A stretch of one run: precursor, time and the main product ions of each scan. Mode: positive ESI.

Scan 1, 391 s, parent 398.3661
380.1780 999
313.9280 823
307.9282 750
378.9910 290
396.1466 266
356.9597 209

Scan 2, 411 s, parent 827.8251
414.1311 999
811.4130 939
810.3111 858
809.2989 501
775.5544 498
793.2563 477
795.2597 453
415.1394 412
396.1108 408
560.3655 406
517.0408 404
380.2733 398
416.1021 373
574.0162 332

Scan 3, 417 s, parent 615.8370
453.0789 999
455.1348 481
599.1501 480
599.3392 356
454.1200 246
451.9935 155
600.3833 104
427.9282 102
556.2158 93
532.4908 81
596.2413 80
480.1158 77
424.2092 77
580.9907 69

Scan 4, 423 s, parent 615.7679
455.0715 999
453.1118 907
497.1068 551
597.2090 516
598.0960 416
454.1279 359
380.8342 347
374.2028 255
425.1468 248
371.0528 220
415.9594 202
451.1016 200
290.9904 185
570.1843 167

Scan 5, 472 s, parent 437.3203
302.9206 999
408.0848 350
227.1783 270
258.8336 255
399.0529 215
377.2092 161
254.9590 151
417.0231 126
303.2613 81

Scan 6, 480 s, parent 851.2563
436.9686 999
438.0454 391
833.2408 287
706.3591 275
832.0528 196
424.8656 188
398.1749 157
576.1473 153
834.3584 142
319.0098 134
639.2126 133
408.0550 122
834.5198 115
695.0853 112

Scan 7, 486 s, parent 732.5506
318.1498 999
319.0528 323
545.0532 186
713.3884 172
715.2366 165
692.1826 145
603.2702 138
686.4312 134
400.3335 116
714.3661 107
536.1157 97
656.0842 93
568.2413 90
300.0760 88

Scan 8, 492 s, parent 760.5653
318.1102 999
741.4766 527
493.9435 358
628.1237 344
401.4664 326
348.9595 295
545.4908 280
743.1780 278
465.0527 230
442.0216 229
331.9286 227
282.2404 225
613.1781 217
714.0841 214

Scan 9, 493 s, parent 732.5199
318.1006 999
715.3735 763
464.2092 683
713.2974 662
224.1821 632
487.0218 630
697.2303 592
404.1210 577
342.0847 478
696.2722 399
649.3344 350
542.8973 314
406.9905 303
514.2714 291

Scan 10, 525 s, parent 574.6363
546.2695 999
433.1385 456
547.2592 259
434.1218 113
460.1317 96
447.1816 80
548.2469 57
376.0334 54
320.0165 47
489.1476 47
347.1215 45
443.1757 38
460.9997 31
334.1320 31

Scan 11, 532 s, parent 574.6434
546.2758 999
433.0499 290
547.2854 251
434.1138 76
447.1027 69
460.0616 44
443.0634 37
556.2479 34
348.0547 31
474.2570 31
548.3364 30

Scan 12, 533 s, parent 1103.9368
552.2516 999
553.2584 275
411.1087 150
524.2727 86
453.1751 80
1085.2432 76
608.3019 71
983.3030 55
1086.5432 54
439.0205 53
748.4213 53
617.3039 52
928.5220 50
655.8657 45

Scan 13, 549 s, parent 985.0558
558.2520 999
559.2112 370
560.2457 137
967.4113 114
541.2429 87
967.6114 85
966.6365 80
556.2704 69
968.6878 68
557.1329 60
965.1964 55
543.1776 52
928.6783 40
671.9979 38

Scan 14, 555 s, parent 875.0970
558.3163 999
398.1258 747
559.2741 631
380.1530 426
560.2275 276
381.1587 267
399.1996 230
588.2864 192
561.2415 184
873.5547 149
872.7023 132
542.2715 117
846.5464 116
857.4429 112

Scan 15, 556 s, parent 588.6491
560.3115 999
447.1795 490
561.2963 288
390.0627 147
474.2042 124
544.3775 95
570.2336 93
448.1864 90
475.1523 80
569.2646 73
335.1423 61
571.2150 59
247.0382 56
165.9906 53

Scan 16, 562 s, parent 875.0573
558.2775 999
398.0589 934
857.3316 702
560.2162 511
855.5195 464
780.4127 397
399.0849 387
840.5067 365
400.7415 342
855.2750 322
487.9907 322
858.3630 320
845.0844 318
793.3234 316

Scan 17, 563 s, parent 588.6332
560.3377 999
560.6047 973
524.6786 811
571.3068 793
561.2016 633
371.0220 480
569.3626 423
447.2911 393
334.1423 321
277.1155 278
454.9607 270
291.9910 267
514.2406 245
402.0533 244

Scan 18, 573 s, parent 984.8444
558.2600 999
559.2443 325
982.6617 107
398.1321 81
966.7515 67
380.1562 65
560.1890 45
440.1256 40
540.1409 40
399.1351 39

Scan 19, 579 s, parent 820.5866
542.2064 999
398.1082 874
543.2000 571
380.2356 546
801.4335 419
764.3921 310
802.3397 304
784.3674 299
773.4401 283
802.5557 277
635.2309 244
320.1162 220
541.1708 219
676.3254 215

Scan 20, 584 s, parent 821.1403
398.1395 999
399.1636 245
482.0897 124
380.1206 117
785.4431 95
482.2955 94
761.2211 90
459.0998 82
483.2217 81
802.4509 81
791.4961 65
381.1656 64
775.6155 62
725.3666 59

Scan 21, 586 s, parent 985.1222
558.2572 999
559.2223 360
574.2517 78
380.1684 76
560.2455 75
967.5546 67
966.6571 61
556.3964 61
966.3568 59
398.2060 50
968.6371 45
561.2218 39
440.1844 33
399.1472 33

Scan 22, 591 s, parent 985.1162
558.2320 999
559.2410 285
560.2420 106
965.6312 60
966.6385 56
398.1812 47
574.2071 45
556.3218 43
380.1092 37
969.3504 36
557.2130 33

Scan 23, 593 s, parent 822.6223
820.6044 999
398.1449 558
805.4207 516
410.1369 501
741.0481 415
803.4673 394
540.2325 386
541.1713 381
380.1850 304
379.9592 292
730.0850 261
440.1105 256
528.2144 254
806.4752 246

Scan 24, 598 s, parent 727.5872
641.2347 999
463.0652 391
601.1459 329
435.0060 222
479.0171 210
708.5103 197
375.0275 138
642.1219 118
303.0123 104
655.3027 102
710.2675 102
709.4247 100
525.2311 99
672.2409 99

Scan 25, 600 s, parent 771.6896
752.3715 999
753.4518 827
685.2583 659
754.5107 257
686.4006 229
543.2092 164
287.0302 162
735.3657 151
646.3371 151
755.4247 140
508.1447 139
672.1782 131
507.1513 124
470.1471 124

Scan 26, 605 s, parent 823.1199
412.1145 999
542.2380 818
398.1674 635
399.1183 437
543.2473 413
413.1203 271
395.0624 270
394.0927 266
380.0907 230
381.1587 202
804.4971 137
396.1386 117
399.2976 112
366.2219 110

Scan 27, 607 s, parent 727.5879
449.2015 999
375.0144 914
708.4691 777
709.3336 769
710.4055 683
655.1917 672
500.1157 637
692.4594 598
601.1802 585
405.7732 548
472.0639 489
426.1780 479
373.8655 447
690.1469 394

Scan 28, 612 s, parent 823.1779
805.4293 999
398.0996 662
542.1592 612
412.0062 513
804.4854 462
743.4124 329
380.1092 265
731.3020 262
302.1156 247
803.3989 228
740.0670 220
395.1491 204
527.3934 203
396.0302 202

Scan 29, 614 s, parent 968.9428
558.2352 999
559.2479 290
380.1571 128
398.1618 88
966.5588 52
381.1548 49
440.1532 39
556.3636 30

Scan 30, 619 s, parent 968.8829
558.2379 999
559.2057 752
540.2922 291
541.2097 252
524.1331 171
381.0980 159
380.1473 157
398.2011 157
542.2290 147
560.2971 138
966.5918 109
467.0389 108
367.0627 92
951.4959 87

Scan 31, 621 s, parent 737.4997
718.3956 999
259.0594 412
331.0840 375
480.0733 343
575.1156 326
720.3069 315
703.5110 285
719.2385 282
456.0453 273
276.1085 267
574.1786 254
511.9290 247
530.2094 240
472.2719 236

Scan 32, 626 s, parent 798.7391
542.2225 999
543.1853 538
398.1422 527
780.5203 230
779.5189 219
764.4378 187
380.1362 169
399.1191 153
486.2417 148
342.1479 138
735.4995 136
782.3826 120
572.3030 118
761.2676 116

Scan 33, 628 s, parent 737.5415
719.4255 999
720.0240 448
718.4537 439
720.3388 408
705.2341 362
711.4907 336
680.0226 335
701.3077 313
320.9906 303
270.8966 300
480.0092 290
717.6166 287
368.0149 287
669.7407 287

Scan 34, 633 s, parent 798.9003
780.4164 999
718.1172 795
723.3030 787
779.5490 736
398.0683 721
684.2733 708
779.3369 673
781.3646 640
356.0218 505
376.1155 499
478.2720 486
593.1157 484
765.5894 482
761.4475 463

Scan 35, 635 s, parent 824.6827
398.1951 999
822.6821 798
414.1882 590
558.1805 306
411.0434 286
522.9933 277
807.3735 276
807.0659 265
393.0531 242
421.9597 236
766.4907 223
698.3680 221
778.5509 215
737.3967 204

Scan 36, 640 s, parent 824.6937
413.0754 999
398.1519 843
558.3143 819
711.1194 725
412.0860 567
808.4269 407
807.3139 360
806.4432 299
381.1266 289
740.9954 250
822.5594 240
577.5563 226
677.4626 221
652.1168 202

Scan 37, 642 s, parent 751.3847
569.1890 999
552.5093 748
570.1479 445
589.2903 407
733.3352 372
588.3933 364
553.3215 330
570.4303 307
694.3968 269
494.2333 220
732.7111 198
714.2407 195
734.5074 192
451.0533 189

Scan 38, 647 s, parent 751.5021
552.4039 999
290.1052 716
569.1184 582
526.9303 523
699.2101 520
553.2495 482
572.3188 415
622.0541 410
571.4421 386
734.4225 382
639.2095 381
542.3973 375
277.0221 366
481.8969 365

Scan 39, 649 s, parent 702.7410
684.4294 999
683.4875 791
503.0632 672
685.3724 571
686.5579 454
352.9754 398
420.9923 290
532.3910 279
459.1484 268
543.1696 258
401.0539 205
423.0795 205
503.9698 204
686.0841 198

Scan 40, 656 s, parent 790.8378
773.4257 999
449.0253 593
774.4081 423
366.0945 420
771.0637 242
364.0579 188
729.4371 184
771.3959 183
753.1393 173
772.9188 168
772.3582 165
772.6243 163
484.9487 158
710.2853 147

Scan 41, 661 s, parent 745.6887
410.9996 999
412.9644 167
411.9868 159
408.9790 155
382.9346 100
339.0280 86
727.3182 85
337.0548 81
728.3261 77
410.0112 76
256.8822 71
314.9891 69
449.0711 69
701.3254 65

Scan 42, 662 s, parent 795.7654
715.1879 999
777.5137 959
473.2105 616
696.3018 557
778.4321 527
714.2307 486
715.3793 445
482.0505 373
480.9459 367
781.6832 326
603.1159 318
779.2043 318
497.0498 304
404.9398 293

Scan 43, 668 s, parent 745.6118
728.4526 999
726.3658 626
466.1565 375
432.1251 370
631.4920 363
449.0457 351
700.0856 337
665.2441 330
338.9927 325
729.5176 315
729.1556 301
664.1038 291
686.2969 264
671.4900 262

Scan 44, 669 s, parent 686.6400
561.2976 999
562.3109 703
605.3485 360
669.1691 241
667.5381 185
388.9113 174
670.3380 153
588.4596 147
426.0531 145
667.2914 142
668.3702 141
557.0526 138
301.1298 133
611.9905 126

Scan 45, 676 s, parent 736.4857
480.1378 999
718.5042 934
573.3551 447
702.4342 339
393.1544 336
660.5663 302
719.6332 289
717.2315 284
719.0886 251
688.3401 246
663.4594 246
555.4640 243
527.2546 232
616.3032 231

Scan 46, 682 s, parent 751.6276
552.3556 999
631.3279 806
669.3976 574
495.2416 508
714.9765 457
732.7188 429
734.3417 391
632.3989 379
500.1158 375
395.0613 371
553.4138 352
570.4270 331
608.2728 322
728.4280 319

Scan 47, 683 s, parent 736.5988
480.1299 999
717.3781 653
718.4091 591
719.4081 479
311.0028 383
481.2113 306
703.3301 271
702.3227 268
380.1664 251
653.1228 230
467.3036 222
601.4540 203
720.4055 177
701.2792 171

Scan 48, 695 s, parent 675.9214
657.5621 999
658.5359 353
396.1122 283
639.5359 247
376.1939 112
397.1239 92
640.4973 80
300.1317 73
659.5234 64
318.2254 48
622.4917 46
399.1182 46
381.1049 45
597.1898 40

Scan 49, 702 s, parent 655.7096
375.1318 999
393.0726 696
377.1497 242
376.1301 238
394.0830 128
637.3499 107
251.0184 85
213.0547 76
250.0428 74
304.9813 59
378.1609 54
249.0570 39
636.3403 36
291.0153 33

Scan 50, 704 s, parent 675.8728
657.4613 999
398.1093 473
344.9591 401
658.5113 319
396.2268 300
639.4697 279
657.6422 215
394.1743 196
397.0621 185
376.1273 178
658.2069 170
345.9642 167
363.0336 146
640.5012 142

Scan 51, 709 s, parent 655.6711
375.0647 999
636.4172 360
639.2574 308
637.2921 254
568.2407 232
336.9933 228
338.9832 221
619.3873 212
376.2113 197
259.8147 187
531.2405 185
393.2028 173
517.1469 167
268.9912 166

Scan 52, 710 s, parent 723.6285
423.1288 999
424.1248 231
704.5286 172
351.0875 156
706.4576 141
705.5005 117
686.3561 98
678.4741 95
313.1588 84
426.2885 80
468.1669 72
357.1928 65
405.0604 64
663.3273 62

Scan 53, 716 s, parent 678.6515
398.0809 999
399.1219 279
659.4321 210
400.0532 207
619.2333 166
453.1782 149
451.1513 114
438.1737 103
606.3351 95
335.1469 95
595.0018 88
352.9951 84
620.4568 82
286.2405 78

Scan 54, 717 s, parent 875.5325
792.3423 999
793.3348 605
794.2830 242
449.0894 237
873.6326 97
711.2781 90
446.9901 88
611.7736 76
414.0601 71
621.2673 65
805.4608 65
618.3921 64
577.1637 63
448.0925 62

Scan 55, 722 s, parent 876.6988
793.3271 999
794.3734 872
597.3412 627
596.3188 573
621.4552 401
449.0611 380
466.1200 369
434.1207 361
619.3096 360
795.1349 356
845.4793 349
857.7350 322
450.7415 320
858.5762 320

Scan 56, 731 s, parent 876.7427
793.5113 999
858.5342 276
857.5651 268
859.6154 242
830.5147 239
597.3723 223
621.4679 223
794.2549 204
829.3428 195
577.4317 180
795.4268 178
355.0508 169
595.3436 157
860.5752 139

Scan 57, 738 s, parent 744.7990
725.4461 999
726.5135 599
727.5035 484
728.5146 351
679.4670 287
489.2090 235
501.0968 148
476.3058 147
300.9323 147
592.1158 134
682.4754 121
708.2731 117
282.9789 115
419.1250 111

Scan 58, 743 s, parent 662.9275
382.1329 999
661.3737 207
383.1234 169
608.3082 78
551.1344 73
607.2041 57
381.0733 41
643.3491 38

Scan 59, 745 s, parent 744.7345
726.5594 999
727.5565 691
463.0521 680
725.6086 507
728.3448 382
465.1221 321
663.4080 292
664.4546 204
645.4378 193
447.1470 176
488.1906 164
411.0790 161
375.0654 152
487.0656 151

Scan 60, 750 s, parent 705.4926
687.4373 999
669.3978 964
633.4798 482
686.2420 470
637.5122 451
646.4712 390
617.2820 340
673.5153 338
688.2719 337
283.1779 336
415.0016 333
294.1154 330
644.5490 299
536.2405 291

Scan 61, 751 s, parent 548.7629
292.0811 999
530.1957 307
530.4110 248
513.2723 246
398.1690 243
532.3342 228
529.1708 221
351.8343 220
231.1782 191
249.0843 188
419.1486 185
507.2407 185
293.0729 182
300.0844 182

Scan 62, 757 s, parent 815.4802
419.0305 999
514.2935 910
796.5587 618
577.4554 410
741.0532 407
772.3378 404
797.4891 387
515.2731 381
741.6356 378
531.1758 368
795.5634 355
783.3744 340
755.5079 308
533.9752 289

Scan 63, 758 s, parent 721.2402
719.4708 999
702.4874 769
703.4048 470
465.1094 448
704.4501 323
448.1782 221
372.1504 219
477.7097 190
704.6174 181
701.4186 171
463.2478 169
701.6149 169
566.3693 167
617.3361 166

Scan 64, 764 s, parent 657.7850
639.4790 999
640.5396 370
621.5150 328
381.1264 274
300.1761 149
603.4670 106
399.2087 91
622.5244 86
382.0802 85
265.0906 80
339.2369 66
641.5699 60
585.3728 57
604.4813 51

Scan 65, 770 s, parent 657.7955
639.3665 999
640.4741 235
639.5724 154
640.1448 137
621.5040 120
381.1607 107
641.3662 100
415.0290 92
639.9121 79
622.4804 68
603.3859 62
357.0829 55
596.1156 54
309.1657 54

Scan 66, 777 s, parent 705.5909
687.5181 999
688.4323 998
686.3903 794
647.4502 543
624.2103 525
545.1877 515
283.0736 486
505.0416 452
395.3039 433
686.7193 430
623.0962 406
423.9203 377
668.4921 373
608.3225 366

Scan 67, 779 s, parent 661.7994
551.1421 999
382.1256 404
495.0804 249
424.9279 223
607.3465 214
379.9978 210
651.7413 198
643.4215 192
532.1781 176
578.1086 174
627.2094 172
376.8679 168
645.4221 161
561.3357 146

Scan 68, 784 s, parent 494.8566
270.1544 999
271.2250 180
242.2470 105
298.2318 104
243.1783 58
297.9594 51
240.2096 47

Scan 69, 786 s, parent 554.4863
296.1619 999
535.2870 740
283.0201 718
311.0472 616
270.2267 452
298.2220 320
534.5281 273
538.3655 255
537.3767 235
543.6163 228
311.2277 206
312.0358 199
284.0366 187
307.0531 183

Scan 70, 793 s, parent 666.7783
283.1948 999
309.0874 599
311.1945 198
310.1469 175
284.0708 158
410.1188 124
650.3262 109
585.2660 99
496.9603 95
309.2191 89
586.3278 82
451.2721 78
382.2424 76
647.5579 75

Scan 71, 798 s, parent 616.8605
360.1580 999
300.1398 409
361.1559 305
598.4628 281
599.5768 115
282.2090 83
337.1122 74
307.0376 73
600.5416 73
581.1962 69
356.0454 67
334.9594 59
555.1786 54
356.2098 48

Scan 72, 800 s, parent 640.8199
283.1716 999
623.5402 187
311.1168 131
284.0786 129
341.0217 112
418.0530 93
593.6528 91
595.3398 84
366.0237 76
561.1155 74
594.3345 74
255.0952 73
594.5908 69
263.9593 64

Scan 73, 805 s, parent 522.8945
298.1755 999
270.1882 756
299.2700 219
296.2271 84
271.2126 77
363.9908 31

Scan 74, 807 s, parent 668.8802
311.1496 999
283.1288 958
312.1746 221
284.1619 180
664.3685 63
664.8563 52

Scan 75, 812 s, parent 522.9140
298.2038 999
270.1937 952
271.1505 233
343.1786 202
505.1159 181
284.2713 103
347.1159 70
407.0526 63
285.0201 40
299.2390 33

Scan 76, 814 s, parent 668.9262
311.1476 999
283.1104 953
284.0857 277
312.1767 217
585.1246 167
651.3984 113
327.7100 98
425.1886 91
633.4520 84
652.4686 79
607.3214 77
583.1780 68
625.2719 65
371.9280 57

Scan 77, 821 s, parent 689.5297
507.1700 999
673.3559 818
653.3943 791
588.2408 735
603.5065 718
615.3652 674
564.0846 668
585.3968 666
608.3289 661
687.2873 658
652.3234 642
408.1360 613
434.1366 610
359.0254 555

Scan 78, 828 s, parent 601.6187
521.1172 999
257.0533 918
541.4288 848
537.4991 791
313.0842 744
500.3972 712
582.3659 660
496.0534 632
583.2400 626
440.1782 612
336.9597 583
369.2119 567
279.1159 540
559.1019 537

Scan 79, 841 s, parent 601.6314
582.4493 999
583.3742 330
584.4282 167
565.3231 110
557.1190 99
541.2252 85
582.8768 83
564.4819 81
601.6385 60
470.0846 57
515.2098 50
302.9596 50
565.1194 49
520.2721 47

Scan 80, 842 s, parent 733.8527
715.4192 999
719.4280 520
616.2579 488
454.3480 439
684.3349 425
700.5233 374
634.6159 359
478.3030 355
535.2087 344
283.0590 337
577.6469 332
689.3073 326
391.1988 308
648.4242 298

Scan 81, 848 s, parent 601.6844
582.5099 999
564.3618 305
583.4087 185
584.7455 96
301.0641 87
265.1693 85
282.1917 70
585.4141 61
582.9924 58
289.8990 57
585.5878 57
283.2094 46
584.2852 44
288.9073 41

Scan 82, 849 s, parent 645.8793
482.1220 999
475.2313 946
562.1508 716
475.0083 632
587.3342 616
377.2106 576
366.2717 493
489.2084 489
628.5822 472
388.9952 468
422.9997 468
544.2098 467
602.1158 425
629.7442 425

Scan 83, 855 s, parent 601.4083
344.9787 999
582.5819 749
288.9108 518
583.2559 286
582.2733 245
408.0219 242
521.2134 235
575.2095 231
264.1469 206
289.9242 203
559.3345 181
325.0531 128
534.3344 110
583.7148 106

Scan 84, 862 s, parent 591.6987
296.1781 999
190.8657 920
241.1158 756
326.1469 575
574.4287 539
511.1465 497
310.0554 467
575.3356 393
365.0218 361
563.2721 320
420.0213 309
266.0842 280
449.2412 235
550.3652 200

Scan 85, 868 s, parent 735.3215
654.3051 999
502.1474 944
733.4110 605
653.2878 470
519.1592 350
520.2528 345
386.1166 280
655.2991 232
653.5726 219
516.0737 187
521.4213 173
717.4281 165
453.0731 162
655.0480 150

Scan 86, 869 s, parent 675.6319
541.2167 999
555.3417 839
394.0521 658
630.4267 543
419.0071 538
595.4243 488
640.4917 431
401.9955 392
657.4017 365
607.5609 358
550.1779 358
551.3655 336
489.0699 326
392.0246 322

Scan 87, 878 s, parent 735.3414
653.3461 999
654.3350 583
655.3315 173
533.1917 63
733.5449 63
652.8339 54
515.1975 36

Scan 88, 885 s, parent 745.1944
663.3722 999
664.3201 372
607.2847 146
665.3741 108
608.2563 44

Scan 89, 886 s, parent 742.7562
663.3419 999
664.3768 161
607.3442 129
608.3262 34

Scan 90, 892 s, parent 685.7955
428.1429 999
640.0867 737
356.1472 671
617.2722 554
639.3345 544
501.2092 512
387.0845 396
670.4578 390
622.4604 384
656.4745 358
666.5540 353
626.4286 343
644.3976 306
667.3662 304

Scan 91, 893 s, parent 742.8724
663.3875 999
664.3983 380
608.2653 115
607.2754 110
665.3097 45

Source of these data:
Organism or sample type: Fungi
Mass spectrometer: amaZon X
Preparation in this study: Crude extracts of fungal strains in pure culture analysed by UPLC-ESI-MS/MS on an amaZon X ion trap.
Setting: root endosphere isolate
Method: UPLC-ESI-MS/MS, amaZon X
Material: crude extract of pure fungal culture
Title: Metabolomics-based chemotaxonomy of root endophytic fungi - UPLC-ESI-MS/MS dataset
